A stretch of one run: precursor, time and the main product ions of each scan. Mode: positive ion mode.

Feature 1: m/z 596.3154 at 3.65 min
103.049(30)|117.069(27)|135.083(100)|172.141(48)|247.866(34)|
286.170(41)|326.918(29)|357.884(22)|395.817(26)|398.049(34)|
406.211(28)|407.219(30)|508.982(41)|550.239(42)|575.781(22)|
588.357(36)|594.349(21)|596.319(33)

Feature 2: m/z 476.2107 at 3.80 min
152.034(80)|154.154(39)|201.024(84)|222.903(62)|252.867(71)|
272.841(73)|292.041(100)|299.365(36)|305.133(25)|311.051(59)|
315.868(25)|319.871(91)|323.219(75)|325.132(77)|328.908(82)|
387.407(57)|402.425(57)|460.190(77)

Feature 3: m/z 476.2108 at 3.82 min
135.007(46)|176.903(51)|193.051(42)|201.115(47)|204.932(31)|
208.158(58)|220.976(36)|229.078(41)|245.104(44)|245.937(49)|
249.043(44)|277.904(37)|316.307(24)|319.921(40)|365.050(31)|
369.027(58)|379.861(34)|476.215(100)

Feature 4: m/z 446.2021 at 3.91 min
119.115(3)|184.038(3)|195.128(3)|211.088(4)|212.093(5)|
221.002(3)|240.090(4)|267.110(4)|267.788(4)|306.205(3)|
310.272(3)|324.131(4)|408.343(3)|421.960(3)|431.182(3)|
443.158(18)|444.160(13)|446.206(100)

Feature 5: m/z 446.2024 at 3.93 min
122.061(2)|163.026(2)|185.142(2)|203.073(2)|211.083(8)|
212.094(12)|240.104(2)|267.111(7)|268.113(6)|268.290(2)|
278.202(2)|324.132(3)|325.132(4)|384.967(2)|413.710(2)|
443.156(16)|444.157(9)|446.206(100)

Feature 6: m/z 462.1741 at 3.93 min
168.853(4)|179.000(25)|215.045(38)|218.241(21)|229.114(33)|
273.122(54)|298.921(30)|327.026(37)|327.220(35)|356.908(46)|
369.145(31)|378.752(26)|402.117(22)|422.320(22)|441.269(30)|
459.123(23)|460.138(32)|462.179(100)

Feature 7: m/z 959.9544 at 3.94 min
358.079(50)|380.846(31)|403.663(56)|443.160(100)|446.202(99)|
447.218(40)|448.211(43)|448.262(40)|459.178(57)|494.179(33)|
496.123(48)|625.782(40)|631.106(43)|706.883(34)|745.931(35)|
803.258(37)|810.199(44)|944.947(32)

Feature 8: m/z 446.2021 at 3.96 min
158.872(1)|168.042(1)|180.085(1)|193.954(1)|197.068(1)|
211.086(3)|212.093(3)|215.092(2)|235.054(1)|267.109(4)|
268.117(3)|324.137(2)|326.156(1)|378.001(2)|413.887(1)|
443.161(15)|444.162(6)|446.209(100)

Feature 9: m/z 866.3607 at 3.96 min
443.158(12)|444.164(5)|445.172(2)|446.207(100)|447.208(19)

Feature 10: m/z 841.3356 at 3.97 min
103.903(13)|135.079(12)|191.117(52)|193.126(10)|203.071(38)|
231.067(53)|232.068(23)|286.025(11)|420.996(10)|421.173(100)|
422.177(19)|422.247(12)|424.222(21)|443.143(11)|446.208(29)|
467.455(10)|512.171(10)|749.965(10)

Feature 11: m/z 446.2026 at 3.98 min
108.040(1)|176.831(1)|211.085(3)|212.091(3)|228.106(1)|
241.107(1)|259.310(1)|267.114(3)|288.339(1)|295.115(2)|
324.133(2)|404.114(1)|409.068(1)|431.180(2)|438.164(1)|
443.159(11)|444.161(6)|446.207(100)

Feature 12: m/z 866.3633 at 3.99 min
443.159(13)|444.163(4)|446.207(100)|447.209(23)|448.212(3)

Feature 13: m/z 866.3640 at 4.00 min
443.161(12)|444.161(5)|446.207(100)|447.210(20)|448.210(3)

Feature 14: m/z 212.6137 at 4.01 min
103.055(31)|105.072(20)|106.069(23)|120.057(20)|120.079(19)|
131.045(21)|134.063(23)|135.084(47)|137.087(19)|143.075(23)|
147.003(19)|148.076(32)|160.079(19)|161.068(21)|170.094(21)|
191.122(100)|192.116(22)|208.761(23)

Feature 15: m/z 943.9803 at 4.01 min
190.076(40)|329.745(38)|392.461(32)|396.050(52)|424.388(38)|
443.159(100)|445.187(28)|446.199(59)|459.116(34)|463.162(28)|
522.137(28)|523.115(31)|525.177(71)|594.071(28)|696.066(34)|
737.362(30)|740.386(35)|943.973(29)

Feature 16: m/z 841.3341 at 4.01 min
191.117(58)|203.070(48)|204.075(12)|204.097(13)|231.063(55)|
283.107(11)|302.223(10)|421.180(100)|422.180(23)|422.186(20)|
423.181(10)|443.164(18)|446.188(23)|446.223(32)|447.194(16)|
447.220(11)|462.176(16)|738.746(12)

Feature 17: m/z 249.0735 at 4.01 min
105.068(45)|114.953(43)|132.054(44)|135.078(65)|140.966(37)|
145.068(46)|148.085(45)|152.056(40)|163.021(37)|175.078(41)|
175.102(43)|178.015(37)|185.006(39)|190.059(71)|194.922(49)|
203.068(100)|204.026(40)|219.074(38)

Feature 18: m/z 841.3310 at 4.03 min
149.076(3)|175.077(5)|191.120(30)|192.119(7)|203.072(25)|
204.075(8)|231.064(21)|232.067(4)|273.125(13)|274.126(7)|
421.177(100)|422.179(22)|423.183(4)|423.221(3)|424.225(4)|
443.152(6)|446.207(4)|633.649(3)

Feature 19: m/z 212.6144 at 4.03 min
95.052(16)|100.082(24)|105.074(21)|107.088(30)|109.051(20)|
117.069(21)|120.057(33)|120.082(24)|121.056(17)|132.084(21)|
134.064(25)|135.080(82)|141.075(18)|148.077(62)|160.078(50)|
174.094(16)|191.121(100)|198.013(16)

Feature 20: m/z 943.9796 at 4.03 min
129.963(30)|331.109(27)|400.797(22)|443.156(63)|444.164(41)|
447.214(50)|449.190(25)|451.111(22)|460.117(22)|465.143(25)|
478.145(23)|499.827(24)|522.119(39)|523.140(26)|525.166(100)|
526.171(41)|586.138(24)|879.377(28)

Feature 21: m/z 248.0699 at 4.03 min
112.857(53)|115.054(49)|117.071(53)|131.088(54)|144.050(53)|
146.063(92)|147.078(48)|153.816(48)|162.066(62)|168.022(57)|
168.068(55)|190.063(100)|192.084(55)|203.076(89)|218.083(52)|
230.061(58)|239.073(59)|248.072(49)

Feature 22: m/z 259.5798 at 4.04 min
113.965(25)|128.064(23)|130.063(23)|149.059(27)|160.007(28)|
167.996(24)|176.088(28)|195.019(23)|203.071(100)|204.066(30)|
224.060(23)|230.064(45)|234.079(24)|239.073(29)|241.024(24)|
245.132(23)|248.079(72)|249.005(27)

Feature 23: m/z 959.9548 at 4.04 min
271.757(45)|423.114(66)|432.665(37)|443.155(100)|444.160(55)|
446.204(77)|447.210(56)|468.174(37)|475.988(40)|478.129(41)|
496.146(42)|522.128(40)|541.144(50)|552.210(52)|566.117(65)|
629.048(42)|785.532(38)|958.011(40)

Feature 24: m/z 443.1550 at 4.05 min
135.079(5)|164.049(4)|211.082(8)|212.094(11)|219.084(4)|
224.075(6)|232.086(4)|240.072(4)|240.089(4)|248.072(4)|
267.113(9)|294.133(4)|295.059(4)|295.102(4)|301.090(4)|
324.129(4)|431.174(5)|443.159(100)

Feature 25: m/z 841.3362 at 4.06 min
175.046(3)|190.169(4)|191.117(39)|192.121(7)|203.070(34)|
204.069(4)|231.067(47)|232.069(5)|234.111(4)|273.125(20)|
274.128(7)|276.310(4)|295.877(3)|421.176(100)|422.177(25)|
423.183(7)|424.218(8)|446.195(10)

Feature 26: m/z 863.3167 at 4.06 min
443.159(57)|444.162(12)|445.171(3)|446.207(100)|447.209(18)

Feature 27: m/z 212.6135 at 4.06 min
103.055(46)|105.070(100)|109.054(27)|109.070(25)|114.089(25)|
117.060(24)|120.064(27)|133.052(25)|135.082(51)|136.082(26)|
142.062(23)|146.063(30)|147.074(30)|148.077(79)|149.047(27)|
149.896(23)|160.079(50)|191.117(39)

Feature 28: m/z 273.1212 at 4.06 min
102.871(15)|107.930(16)|112.013(17)|128.833(14)|145.048(16)|
149.967(16)|167.025(17)|179.045(15)|215.069(17)|225.074(16)|
230.064(15)|239.072(36)|240.147(17)|248.075(100)|249.077(18)|
250.071(14)|265.043(14)|273.124(14)

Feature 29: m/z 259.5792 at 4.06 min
109.058(44)|129.068(42)|142.127(41)|144.053(42)|146.059(43)|
152.982(45)|153.044(41)|156.033(41)|160.018(39)|161.055(58)|
181.997(40)|193.798(53)|203.078(92)|230.061(41)|237.051(50)|
238.072(52)|239.848(47)|248.074(100)

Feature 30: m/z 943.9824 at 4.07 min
199.141(30)|383.987(28)|391.189(37)|443.152(67)|444.156(46)|
445.179(34)|446.209(100)|447.200(26)|448.216(36)|459.153(28)|
462.163(28)|504.146(39)|524.152(26)|525.158(51)|526.165(26)|
656.548(34)|705.049(30)|943.985(41)

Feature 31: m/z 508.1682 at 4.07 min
226.058(56)|283.082(36)|301.093(38)|303.089(43)|319.117(37)|
332.948(37)|343.818(35)|357.974(77)|361.019(35)|364.450(62)|
441.671(40)|443.167(65)|447.203(39)|462.180(100)|463.132(35)|
463.171(33)|476.206(59)|478.171(34)

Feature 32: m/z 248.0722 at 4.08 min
130.015(26)|134.984(39)|135.081(26)|145.072(44)|146.077(41)|
154.976(38)|157.074(28)|160.896(26)|161.061(100)|162.069(40)|
169.099(30)|190.066(56)|191.062(32)|194.042(31)|197.085(34)|
198.958(36)|204.072(33)|239.063(33)

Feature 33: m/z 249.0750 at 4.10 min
101.860(24)|115.034(35)|115.057(27)|116.068(22)|120.060(37)|
129.073(29)|130.972(20)|145.041(13)|145.063(19)|146.074(21)|
147.071(32)|158.925(28)|161.060(100)|162.068(53)|176.057(29)|
184.963(22)|190.058(50)|191.074(30)

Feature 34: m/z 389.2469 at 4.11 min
124.988(41)|135.178(4)|152.058(30)|181.035(52)|194.001(38)|
223.090(27)|245.962(19)|288.025(40)|290.191(43)|310.013(35)|
313.200(29)|372.280(26)|387.235(30)|389.252(100)

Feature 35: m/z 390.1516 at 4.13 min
149.024(85)|194.123(85)|221.997(91)|247.963(11)|252.877(100)|
269.991(55)|319.832(72)|344.061(45)

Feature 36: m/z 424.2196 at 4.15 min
99.103(50)|103.059(38)|131.136(36)|135.082(32)|158.063(46)|
164.927(32)|168.050(33)|204.073(35)|234.108(35)|235.130(38)|
245.124(72)|273.127(100)|274.129(40)|275.091(39)|313.206(32)|
340.886(47)|359.181(47)|421.143(65)

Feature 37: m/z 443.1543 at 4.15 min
115.105(80)|146.059(45)|160.074(65)|208.991(57)|233.084(47)|
256.096(50)|274.128(57)|295.093(47)|302.202(77)|323.233(33)|
329.102(60)|341.232(50)|359.171(52)|381.301(60)|396.858(68)|
397.199(73)|407.129(63)|443.154(100)

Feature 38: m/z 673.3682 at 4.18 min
148.077(25)|191.120(58)|192.134(32)|220.795(24)|232.134(27)|
279.070(23)|323.226(25)|326.354(26)|335.073(23)|337.193(100)|
337.258(25)|338.187(39)|338.193(24)|359.183(52)|395.876(36)|
416.768(22)|527.801(24)|653.242(23)

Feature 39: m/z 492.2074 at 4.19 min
135.077(36)|170.064(41)|201.078(100)|212.033(31)|216.089(44)|
226.061(32)|227.071(44)|228.097(35)|284.110(44)|359.166(43)|
385.796(38)|443.153(33)|460.208(41)|461.170(33)|477.179(35)|
478.176(38)|490.179(32)|492.206(77)

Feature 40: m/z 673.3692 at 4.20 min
107.968(24)|135.007(19)|148.072(17)|162.140(17)|166.082(20)|
191.016(16)|191.118(15)|219.945(27)|271.223(18)|320.370(24)|
337.123(16)|337.193(100)|338.197(35)|359.170(36)|365.450(15)|
411.144(17)|412.885(15)|499.931(24)

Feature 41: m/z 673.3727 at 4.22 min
119.083(13)|119.861(14)|148.084(13)|189.117(12)|191.120(35)|
192.120(12)|283.114(13)|337.192(100)|338.198(22)|359.184(25)|
360.165(13)|369.080(15)|391.165(14)|438.118(14)|438.743(12)|
459.106(11)|462.002(12)|592.801(15)

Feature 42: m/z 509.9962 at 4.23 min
166.829(18)|173.082(90)|192.935(41)|230.034(51)|262.055(52)|
275.081(45)|296.953(42)|327.174(47)|356.168(71)|359.173(100)|
363.018(13)|364.054(48)|395.131(43)|421.143(30)|486.221(45)

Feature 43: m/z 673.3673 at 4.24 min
102.112(3)|105.047(4)|119.086(16)|120.091(4)|172.925(3)|
181.964(5)|191.119(42)|192.119(12)|206.090(4)|210.802(4)|
212.018(3)|337.194(100)|338.194(26)|338.241(4)|339.200(4)|
359.171(10)|438.139(3)|501.863(7)

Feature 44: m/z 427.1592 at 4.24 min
105.065(28)|117.035(25)|135.079(30)|158.943(30)|198.083(29)|
245.132(24)|273.133(25)|302.902(23)|313.770(25)|317.182(26)|
330.715(26)|337.196(36)|338.206(23)|345.236(26)|355.001(27)|
359.172(100)|360.171(63)|425.147(48)

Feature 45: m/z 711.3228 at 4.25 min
124.148(22)|359.159(30)|359.183(18)|360.183(52)|366.340(22)|
366.992(28)|371.274(22)|375.147(100)|376.156(34)|377.149(25)|
377.181(21)|421.139(18)|422.148(22)|438.131(20)|448.810(19)|
476.779(20)|557.813(17)|584.938(36)

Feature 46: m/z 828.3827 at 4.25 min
245.887(27)|264.875(22)|273.983(24)|308.116(38)|325.897(21)|
331.022(20)|359.169(52)|360.187(26)|365.662(24)|366.150(32)|
418.940(27)|421.139(21)|427.885(29)|490.121(24)|492.214(100)|
493.218(58)|609.111(20)|652.748(28)

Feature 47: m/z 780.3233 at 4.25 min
192.035(29)|210.964(30)|261.932(34)|359.172(100)|360.173(44)|
420.200(25)|428.869(26)|440.137(24)|443.158(29)|444.163(26)|
446.199(99)|447.213(54)|458.812(29)|458.940(27)|466.827(33)|
526.124(24)|606.104(27)|611.860(32)

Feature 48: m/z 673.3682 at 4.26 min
95.021(13)|100.899(8)|148.073(10)|150.077(10)|156.200(11)|
161.010(9)|164.922(9)|191.122(20)|202.871(8)|231.001(8)|
337.194(100)|338.193(36)|359.168(9)|362.192(8)|602.856(8)|
607.041(8)|611.300(8)|669.833(10)

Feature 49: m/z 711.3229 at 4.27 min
133.980(21)|287.356(20)|305.061(24)|336.225(26)|359.181(41)|
375.151(100)|376.154(23)|380.905(21)|407.034(21)|408.006(29)|
443.141(28)|464.929(21)|520.774(22)|533.192(19)|550.561(23)|
585.122(21)|620.755(22)|700.691(19)

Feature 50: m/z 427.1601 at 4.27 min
107.963(19)|129.990(17)|135.084(34)|141.956(30)|158.930(25)|
163.983(21)|191.897(22)|204.075(22)|242.872(22)|245.132(18)|
273.129(19)|274.131(19)|305.276(23)|311.283(24)|322.868(22)|
336.941(29)|359.171(100)|360.174(44)

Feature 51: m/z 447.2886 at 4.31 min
109.027(100)|158.046(67)|168.141(60)|168.908(94)|191.115(56)|
198.863(62)|215.125(90)|220.030(100)|239.038(85)|267.109(67)|
305.130(73)|340.975(54)|349.064(88)|359.233(79)|360.819(67)|
361.401(77)|441.835(81)|445.242(75)

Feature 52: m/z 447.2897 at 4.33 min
133.086(9)|135.003(10)|137.060(7)|183.998(10)|212.103(17)|
222.960(10)|233.979(7)|240.956(7)|259.083(5)|284.802(7)|
300.824(9)|303.013(12)|317.126(13)|372.965(8)|396.237(8)|
423.156(8)|442.258(6)|447.289(100)

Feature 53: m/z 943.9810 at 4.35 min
320.972(29)|350.229(28)|350.896(38)|400.145(39)|447.282(42)|
465.234(35)|628.630(33)|633.766(33)|636.690(29)|646.733(38)|
657.896(30)|678.801(35)|774.162(37)|783.672(32)|843.994(30)|
920.690(28)|922.037(32)|943.988(100)

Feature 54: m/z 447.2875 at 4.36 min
146.059(15)|164.920(9)|171.072(4)|187.923(15)|189.103(10)|
209.084(9)|228.023(14)|279.263(13)|302.944(11)|335.893(8)|
369.016(11)|403.248(7)|438.986(10)|444.198(4)|445.196(11)|
447.294(100)

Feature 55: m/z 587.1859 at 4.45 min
147.958(12)|192.938(14)|254.894(10)|263.129(9)|288.157(13)|
298.086(9)|303.332(9)|305.091(100)|306.095(19)|307.087(10)|
310.104(12)|320.965(12)|323.094(26)|324.092(11)|326.836(10)|
348.975(19)|476.276(11)|511.149(9)

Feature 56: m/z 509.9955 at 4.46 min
102.072(64)|133.985(44)|147.054(34)|158.106(42)|194.922(39)|
203.036(55)|217.037(34)|217.088(44)|227.121(100)|228.129(46)|
229.082(36)|257.130(38)|304.852(35)|305.078(38)|318.801(48)|
354.855(40)|362.844(33)|420.054(42)

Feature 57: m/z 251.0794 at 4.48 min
130.060(31)|153.096(35)|154.059(45)|160.916(36)|171.062(40)|
178.069(36)|179.062(100)|180.070(86)|181.074(52)|183.056(42)|
195.092(48)|205.075(42)|208.067(41)|210.979(35)|211.044(60)|
212.058(38)|240.051(58)|240.073(35)

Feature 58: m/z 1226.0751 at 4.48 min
95.089(20)|135.003(14)|143.096(12)|149.972(16)|191.930(17)|
252.111(13)|263.135(17)|301.152(13)|305.093(100)|306.093(14)|
307.088(17)|622.779(14)|782.016(16)|791.087(15)|818.766(12)|
846.469(15)|950.198(13)|1023.086(18)

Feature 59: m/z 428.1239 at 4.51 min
106.856(15)|133.122(12)|143.146(12)|143.838(12)|152.913(14)|
196.069(12)|199.051(13)|206.084(31)|207.092(60)|234.077(21)|
237.073(13)|238.075(76)|239.075(13)|250.171(14)|265.098(100)|
266.105(31)|271.042(14)|415.144(14)

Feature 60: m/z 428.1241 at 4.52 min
171.012(10)|181.078(11)|205.077(14)|206.084(25)|207.093(56)|
208.089(12)|209.084(17)|214.133(11)|222.080(21)|234.080(14)|
235.085(30)|236.105(9)|238.068(43)|264.985(11)|265.098(100)|
266.103(32)|267.102(11)|310.988(12)

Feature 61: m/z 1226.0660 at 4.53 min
158.958(14)|193.834(18)|197.084(21)|209.985(15)|226.960(17)|
269.139(18)|305.091(100)|305.168(20)|305.763(14)|306.093(23)|
328.168(14)|522.779(16)|674.953(14)|719.747(22)|826.833(25)|
837.546(20)|928.677(15)|961.613(14)

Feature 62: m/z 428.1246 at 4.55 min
175.919(8)|205.072(16)|206.085(52)|206.968(11)|207.092(59)|
208.101(13)|209.067(13)|209.091(8)|210.078(15)|233.074(21)|
234.076(25)|234.954(9)|235.089(13)|238.078(40)|239.083(17)|
253.121(9)|265.097(100)|266.101(27)

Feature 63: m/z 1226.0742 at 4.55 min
223.108(39)|233.817(31)|246.121(27)|301.152(26)|305.091(100)|
305.791(21)|306.099(26)|317.200(24)|323.094(23)|358.829(20)|
566.057(21)|648.663(26)|655.269(21)|881.735(21)|944.002(24)|
944.983(25)|945.340(23)|960.639(23)

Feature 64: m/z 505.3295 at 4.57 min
175.031(6)|184.157(5)|186.039(4)|206.221(7)|220.931(5)|
240.079(5)|241.073(5)|273.167(6)|279.057(7)|282.258(5)|
291.035(6)|313.196(6)|371.164(4)|414.273(4)|437.432(4)|
495.220(5)|503.314(6)|505.335(100)

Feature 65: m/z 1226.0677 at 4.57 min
167.975(20)|305.090(100)|306.094(22)|307.111(20)|308.232(18)|
339.136(26)|422.165(20)|517.744(19)|562.350(18)|593.849(19)|
652.597(15)|731.925(17)|741.671(26)|741.969(24)|790.690(16)|
910.390(17)|977.770(25)|1168.625(16)

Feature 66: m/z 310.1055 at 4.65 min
136.043(28)|137.026(33)|152.063(23)|154.065(30)|161.098(27)|
165.073(33)|167.089(21)|170.973(13)|176.065(36)|176.083(33)|
183.089(32)|197.062(37)|239.069(100)|240.076(58)|284.160(37)

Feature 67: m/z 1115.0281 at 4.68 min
161.020(44)|194.037(100)|195.039(38)|196.039(33)|198.111(56)|
241.998(40)|320.890(32)|353.106(31)|538.158(36)|689.875(36)|
702.757(34)|837.265(39)|900.181(67)|943.967(40)|946.001(32)|
1024.570(34)|1031.552(40)|1048.555(31)

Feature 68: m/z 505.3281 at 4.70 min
173.054(40)|213.089(42)|240.054(38)|281.209(35)|300.879(37)|
305.182(29)|309.915(37)|319.199(35)|332.872(31)|342.134(33)|
352.882(29)|356.894(37)|384.456(36)|477.157(39)|483.102(31)|
498.827(35)|503.319(100)|505.335(94)

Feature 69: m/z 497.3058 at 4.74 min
100.038(14)|148.076(15)|182.115(24)|183.135(13)|191.115(13)|
191.142(12)|192.126(14)|194.134(15)|200.900(12)|245.014(15)|
245.126(19)|256.100(11)|273.058(12)|273.125(100)|274.128(18)|
309.796(11)|369.907(14)|372.229(13)

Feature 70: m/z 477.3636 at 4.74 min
129.025(19)|141.875(16)|156.957(22)|159.109(13)|187.111(16)|
199.006(13)|250.180(100)|251.181(36)|252.112(17)|260.180(16)|
264.102(14)|273.134(20)|278.137(16)|296.919(14)|342.248(18)|
343.000(20)|346.073(15)|361.152(15)

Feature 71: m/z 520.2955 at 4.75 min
146.910(16)|213.100(45)|214.098(17)|215.104(17)|279.217(16)|
289.087(17)|294.120(20)|313.117(100)|314.121(22)|315.105(15)|
341.954(16)|360.339(20)|376.188(22)|377.232(16)|394.211(94)|
395.213(17)|417.488(22)|421.912(17)

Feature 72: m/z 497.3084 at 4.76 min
160.079(5)|171.870(6)|176.115(7)|178.830(6)|183.128(7)|
189.093(5)|191.118(17)|195.946(6)|202.090(5)|227.121(10)|
245.130(28)|246.134(8)|250.166(5)|273.126(100)|274.125(12)|
275.136(6)|307.206(5)|429.179(6)

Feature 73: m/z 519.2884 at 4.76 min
176.982(6)|213.101(13)|214.107(14)|231.111(12)|231.737(6)|
240.903(6)|250.181(7)|272.133(7)|275.118(7)|284.254(7)|
295.094(10)|313.116(52)|314.125(12)|333.792(6)|394.214(100)|
395.216(27)|397.311(6)|424.496(7)

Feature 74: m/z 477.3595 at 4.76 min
195.899(11)|241.986(7)|249.156(8)|250.179(100)|251.187(11)|
252.188(6)|258.136(13)|272.979(12)|274.906(9)|296.912(9)|
315.978(7)|321.104(7)|339.235(8)|358.241(10)|394.930(12)|
417.277(11)|461.237(8)|463.210(13)

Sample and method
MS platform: maXis
Sample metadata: run type: standard; material: natural product library compound MLS000863638; method: Bruker maXis qTOF, positive ESI, C18 reversed phase LC-MS/MS
Study: NIH Natural Products Library
MassIVE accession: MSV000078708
